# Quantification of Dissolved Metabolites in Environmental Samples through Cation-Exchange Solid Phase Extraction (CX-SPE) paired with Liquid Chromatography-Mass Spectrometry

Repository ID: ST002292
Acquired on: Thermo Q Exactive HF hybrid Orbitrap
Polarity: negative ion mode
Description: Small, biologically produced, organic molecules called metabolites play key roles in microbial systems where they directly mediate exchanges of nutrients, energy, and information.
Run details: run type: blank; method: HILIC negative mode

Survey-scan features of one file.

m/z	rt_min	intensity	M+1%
368.926	14.44	1.2e5	-
285.965	14.46	1.2e5	-
114.935	14.46	1.1e5	-
210.008	14.46	1.0e5	-
224.964	14.46	5.9e4	-
468.927	14.47	1.8e5	-
104.024	14.47	8.3e4	-
365.944	14.47	7.9e4	-
61.004	14.47	7.5e4	-
135.030	14.47	7.2e4	-
215.997	14.47	5.6e4	-
118.998	14.49	2.5e5	-
92.050	14.49	1.0e5	-
203.056	14.49	1.0e5	-
125.899	14.49	9.1e4	-
454.927	14.49	6.2e4	-
345.948	14.49	6.1e4	-
154.014	14.49	5.5e4	-
61.115	14.50	2.3e5	-
328.933	14.50	2.1e5	-
302.373	14.50	1.2e5	-
200.253	14.50	8.4e4	-
201.724	14.50	8.2e4	-
648.939	14.50	7.8e4	-
320.936	14.50	7.6e4	-
238.942	14.50	6.1e4	-
158.975	14.52	4.1e5	-
61.017	14.52	1.8e5	-
91.021	14.52	1.2e5	-
117.020	14.52	7.7e4	-
81.952	14.52	6.9e4	-
215.056	14.52	6.4e4	-
157.011	14.52	5.1e4	-
108.045	14.52	4.7e4	-
122.035	14.53	4.0e5	-
452.930	14.53	3.3e5	28
402.981	14.53	2.6e5	-
721.081	14.53	1.9e5	30
94.004	14.53	1.6e5	-
63.961	14.53	1.6e5	-
61.002	14.53	1.1e5	-
160.062	14.53	9.2e4	-
164.082	14.53	9.1e4	-
146.055	14.53	8.4e4	-
478.926	14.53	8.2e4	-
158.047	14.53	8.1e4	-
227.627	14.53	7.2e4	-
185.046	14.53	4.7e4	-
156.996	14.55	2.6e5	-
446.945	14.55	2.2e5	-
556.903	14.55	1.2e5	-
200.932	14.55	9.8e4	-
227.624	14.55	7.8e4	-
670.921	14.55	7.6e4	-
302.362	14.55	7.5e4	-
346.873	14.55	6.5e4	-
220.976	14.55	6.0e4	-
412.075	14.55	5.7e4	-
508.919	14.55	5.5e4	-
212.131	14.55	5.2e4	-
123.008	14.55	5.0e4	-
197.971	14.55	4.9e4	-
262.961	14.57	4.0e5	-
203.985	14.57	2.8e5	-
203.993	14.57	6.1e4	-
281.249	14.57	5.8e4	-
158.008	14.58	2.8e5	-
101.488	14.58	8.5e4	-
156.988	14.58	7.7e4	-
217.072	14.58	6.7e4	-
61.036	14.60	9.2e4	-
178.062	14.62	7.5e4	-
182.009	14.63	1.5e5	-
218.961	14.63	9.9e4	-
61.004	14.63	7.0e4	-
137.024	14.65	6.3e4	-
289.950	14.66	5.3e4	-
155.946	14.66	4.9e4	-
205.073	14.68	6.1e4	-
228.932	14.70	2.2e5	-
204.999	14.70	1.0e5	-
198.954	14.70	7.8e4	-
294.904	14.70	7.2e4	-
210.972	14.72	2.9e5	-
209.976	14.72	7.1e4	-
256.927	14.72	5.1e4	-
204.913	14.72	4.7e4	-
110.969	14.73	1.6e5	-
117.045	14.73	5.1e4	-
230.105	14.73	5.0e4	-
288.950	14.77	3.8e5	-
162.960	14.77	2.5e5	-
188.939	14.77	1.7e5	-
125.024	14.77	1.0e5	-
287.954	14.77	8.6e4	-
61.017	14.77	7.7e4	-
216.934	14.77	7.1e4	-
150.962	14.77	6.9e4	-
243.088	14.77	6.7e4	-
61.003	14.78	7.0e4	-
179.057	14.78	5.5e4	-
330.872	14.78	5.4e4	-
158.072	14.78	4.7e4	-
241.085	14.78	4.6e4	-
262.954	14.80	1.2e5	-
200.965	14.80	9.0e4	-
187.322	14.82	1.3e5	-
190.965	14.82	1.2e5	-
224.906	14.83	1.8e5	-
264.899	14.83	1.1e5	-
205.495	14.83	6.6e4	-
300.866	14.85	1.1e5	-
166.062	14.85	7.2e4	-
269.943	14.85	6.2e4	-
193.073	14.85	5.9e4	-
108.488	14.85	5.2e4	-
229.085	14.85	4.6e4	-
270.940	14.87	2.2e5	-
280.986	14.87	2.1e5	-
260.874	14.87	1.7e5	-
239.140	14.87	5.2e4	-
181.662	14.89	2.6e5	-
358.842	14.89	1.1e5	-
187.653	14.89	8.7e4	-
478.791	14.89	8.0e4	-
380.823	14.89	6.9e4	-
151.062	14.89	6.5e4	-
226.003	14.90	3.8e5	-
191.020	14.90	2.2e5	-
136.942	14.90	2.0e5	-
270.926	14.90	1.3e5	-
456.809	14.90	7.7e4	-
88.003	14.90	7.3e4	-
203.056	14.90	7.1e4	-
252.983	14.90	6.4e4	-
258.921	14.90	5.0e4	-
252.915	14.92	3.3e5	-
272.497	14.92	1.7e5	-
198.971	14.92	6.9e4	-
212.018	14.92	6.1e4	-
181.993	14.93	1.4e5	-
281.488	14.93	8.2e4	-
160.952	14.93	4.9e4	-
95.983	14.95	1.0e5	-
109.941	14.95	5.4e4	-
96.941	14.97	3.7e5	-
61.017	14.97	2.3e5	-
139.969	14.97	1.2e5	-
227.202	14.97	1.0e5	-
61.036	14.97	9.5e4	-
325.185	14.97	7.3e4	-
134.915	14.98	1.6e5	-
112.985	14.98	1.2e5	-
214.081	15.00	1.8e5	-
254.895	15.00	1.8e5	-
64.000	15.00	8.5e4	-
125.899	15.00	7.5e4	-
94.996	15.00	5.5e4	-
195.927	15.01	3.9e5	-
409.002	15.01	3.4e5	-
61.115	15.01	2.8e5	-
308.049	15.01	2.7e5	-
176.916	15.01	2.6e5	-
95.951	15.01	2.6e5	-
218.905	15.01	2.2e5	-
97.206	15.01	1.8e5	-
314.878	15.01	1.8e5	-
96.713	15.01	1.6e5	-
230.013	15.01	1.4e5	-
81.952	15.01	1.4e5	-
236.884	15.01	1.4e5	-
210.079	15.01	1.2e5	-
180.942	15.01	1.1e5	-
108.039	15.01	1.1e5	-
225.090	15.01	1.0e5	-
210.059	15.01	1.0e5	-
183.067	15.01	1.0e5	-
684.973	15.01	9.7e4	-
227.623	15.01	9.1e4	-
142.040	15.01	7.6e4	-
158.072	15.01	6.7e4	-
198.919	15.01	6.5e4	-
506.969	15.01	6.2e4	-
155.036	15.01	6.1e4	-
840.992	15.01	5.4e4	-
90.009	15.03	4.0e5	-
215.997	15.03	3.3e5	-
65.997	15.03	3.0e5	-
123.019	15.03	1.3e5	-
161.083	15.03	1.3e5	-
176.997	15.03	1.2e5	-
156.056	15.03	1.1e5	-
120.019	15.03	1.1e5	-
196.063	15.03	9.6e4	-
141.001	15.03	9.4e4	-
115.029	15.03	7.9e4	-
230.105	15.03	7.3e4	-
232.884	15.03	6.2e4	-
120.937	15.06	1.9e5	-
648.902	15.06	7.6e4	-
61.009	15.06	6.9e4	-
804.922	15.06	5.0e4	-
210.992	15.08	2.9e5	-
180.981	15.08	1.7e5	-
218.944	15.08	1.0e5	-
146.024	15.08	8.3e4	-
175.937	15.08	8.2e4	-
176.933	15.08	7.1e4	-
211.074	15.08	6.5e4	-
528.952	15.09	1.2e5	-
203.056	15.09	1.1e5	-
270.940	15.09	1.0e5	-
252.983	15.09	9.3e4	-
253.915	15.09	8.9e4	-
78.958	15.09	8.8e4	-
61.010	15.09	8.8e4	-
254.912	15.09	8.4e4	-
233.972	15.09	6.6e4	-
356.889	15.09	5.2e4	-
283.629	15.09	4.7e4	-
336.860	15.11	2.5e5	-
456.809	15.11	1.2e5	-
288.950	15.11	1.2e5	-
147.029	15.11	8.9e4	-
210.972	15.11	8.8e4	-
492.881	15.11	8.3e4	-
576.759	15.11	6.3e4	-
612.829	15.11	6.0e4	-
330.893	15.11	5.2e4	-
328.965	15.11	4.7e4	-
270.926	15.13	3.0e5	-
191.020	15.13	2.9e5	-
272.025	15.13	1.5e5	-
185.999	15.13	1.3e5	-
139.006	15.13	9.8e4	-
358.842	15.13	9.5e4	-
132.029	15.13	7.7e4	-
186.660	15.13	6.0e4	-
238.892	15.15	2.0e5	-
260.874	15.15	1.8e5	-
478.791	15.15	7.1e4	-
114.994	15.16	3.8e5	-
380.824	15.16	6.2e4	-
61.010	15.16	5.4e4	-
190.965	15.18	3.4e5	-
217.976	15.18	5.4e4	-
300.867	15.19	7.6e4	-
146.975	15.19	5.1e4	-
169.098	15.21	7.6e4	-
125.899	15.21	6.0e4	-
252.979	15.21	5.4e4	-
158.934	15.23	3.7e5	-
224.907	15.23	2.5e5	-
170.996	15.23	8.5e4	-
117.020	15.23	5.0e4	-
122.035	15.24	3.7e5	9
107.037	15.26	6.9e4	-
366.839	15.28	4.9e4	-
188.331	15.30	2.5e5	29
264.899	15.30	1.6e5	-
283.002	15.30	1.5e5	41
210.932	15.30	6.0e4	-
122.035	15.36	3.9e5	-
95.024	15.36	3.0e5	-
99.019	15.36	2.1e5	-
160.062	15.36	8.0e4	-
104.024	15.36	6.7e4	-
76.003	15.38	7.3e4	-
233.020	15.38	4.6e4	-
155.946	15.40	5.8e4	-
112.486	15.41	8.4e4	-
125.899	15.41	7.6e4	-
370.864	15.41	7.2e4	-
223.987	15.41	6.0e4	-
173.957	15.45	1.3e5	-
208.935	15.45	1.2e5	-
131.975	15.45	5.7e4	-
61.011	15.45	5.0e4	-
243.993	15.48	2.8e5	10
61.004	15.48	5.3e4	-
232.925	15.51	1.0e5	-
152.002	15.53	7.1e4	-
99.989	15.53	6.9e4	-
138.970	15.53	6.2e4	-
122.967	15.56	3.1e5	-
150.970	15.56	7.4e4	-
121.491	15.56	4.6e4	-
167.993	15.58	9.0e4	-
193.073	15.60	1.0e5	-
272.019	15.60	5.5e4	-
168.077	15.60	5.2e4	-
93.045	15.60	4.7e4	-
172.070	15.60	4.7e4	-
189.040	15.63	1.7e5	-
146.965	15.66	4.8e4	-
61.011	15.66	4.7e4	-
122.035	15.68	3.4e5	-
114.935	15.68	9.8e4	-
132.867	15.68	6.5e4	-
173.009	15.69	6.3e4	-
61.001	15.73	3.7e5	-
187.025	15.73	5.3e4	-
61.017	15.74	1.4e5	-
242.177	15.74	6.2e4	-
240.089	15.74	5.0e4	-
61.036	15.76	4.7e4	-
122.035	15.83	3.2e5	9
175.024	15.84	2.9e5	-
215.997	15.86	6.4e4	-
223.987	15.91	7.7e4	-
141.000	15.91	7.1e4	-
160.892	15.93	1.5e5	-
238.870	15.93	1.0e5	-
158.893	15.93	7.8e4	-
238.109	15.93	6.1e4	-
107.037	15.93	5.8e4	-
232.084	15.93	4.7e4	-
240.871	15.94	1.5e5	-
159.893	15.94	1.4e5	-
164.895	15.94	9.0e4	-
234.872	15.94	9.0e4	-
122.035	15.98	3.4e5	-
237.871	15.98	1.0e5	-
61.998	15.98	6.0e4	-
96.976	15.99	4.0e5	-
162.893	15.99	2.0e5	-
156.894	15.99	1.4e5	-
242.873	15.99	5.7e4	-
161.894	16.01	7.6e4	-
236.871	16.01	6.6e4	-
239.872	16.01	5.6e4	-
117.020	16.09	5.3e4	-
116.982	16.13	9.5e4	-
125.899	16.16	6.3e4	-
61.003	16.18	5.1e4	-
161.009	16.26	1.3e5	-
61.017	16.34	1.3e5	-
284.042	16.34	5.2e4	-
226.074	16.39	5.3e4	-
94.004	16.41	8.2e4	-
195.906	16.43	1.3e5	-
242.990	16.43	5.0e4	-
134.894	16.46	1.7e5	-
117.928	16.46	1.6e5	-
90.970	16.46	1.0e5	-
217.977	16.46	6.8e4	-
61.027	16.46	5.8e4	-
192.911	16.46	4.8e4	-
96.976	16.48	3.6e5	-
200.986	16.48	2.3e5	-
205.073	16.48	7.7e4	-
158.035	16.48	7.5e4	-
115.029	16.48	6.2e4	-
143.915	16.48	6.0e4	-
182.047	16.48	5.7e4	-
118.926	16.49	4.9e4	-
272.884	16.51	1.1e5	-
114.933	16.53	9.1e4	-
82.029	16.54	4.0e5	-
158.047	16.54	8.6e4	-
176.046	16.54	6.6e4	-
144.056	16.56	1.9e5	-
146.035	16.56	1.5e5	-
174.078	16.56	6.8e4	-
136.891	16.56	5.2e4	-
219.502	16.59	4.9e4	-
96.969	16.66	2.0e5	-
214.082	16.66	1.3e5	-
223.987	16.66	1.2e5	-
135.019	16.66	5.6e4	-
61.017	16.77	1.2e5	-
111.008	16.77	7.4e4	-
122.035	16.79	3.6e5	-
136.942	16.81	2.4e5	-
198.954	16.89	9.9e4	-
131.993	16.91	9.4e4	-
110.939	16.94	1.3e5	-
217.977	16.99	5.7e4	-
125.035	17.01	2.1e5	-
112.003	17.01	5.0e4	-
138.030	17.02	1.1e5	-
183.988	17.04	1.1e5	-
96.976	17.07	3.4e5	-
125.899	17.07	7.0e4	-
139.937	17.11	6.5e4	-
200.986	17.17	2.4e5	-
99.925	17.17	1.1e5	-
194.502	17.19	5.0e4	-
214.081	17.21	1.4e5	-
92.050	17.21	1.1e5	-
227.621	17.21	4.6e4	-
137.940	17.22	3.8e5	-
157.015	17.22	3.4e5	-
320.896	17.22	7.0e4	-
61.036	17.22	6.6e4	-
96.976	17.24	3.0e5	-
243.100	17.24	7.0e4	-
258.922	17.24	6.4e4	-
143.036	17.25	6.4e4	-
185.083	17.27	1.3e5	-
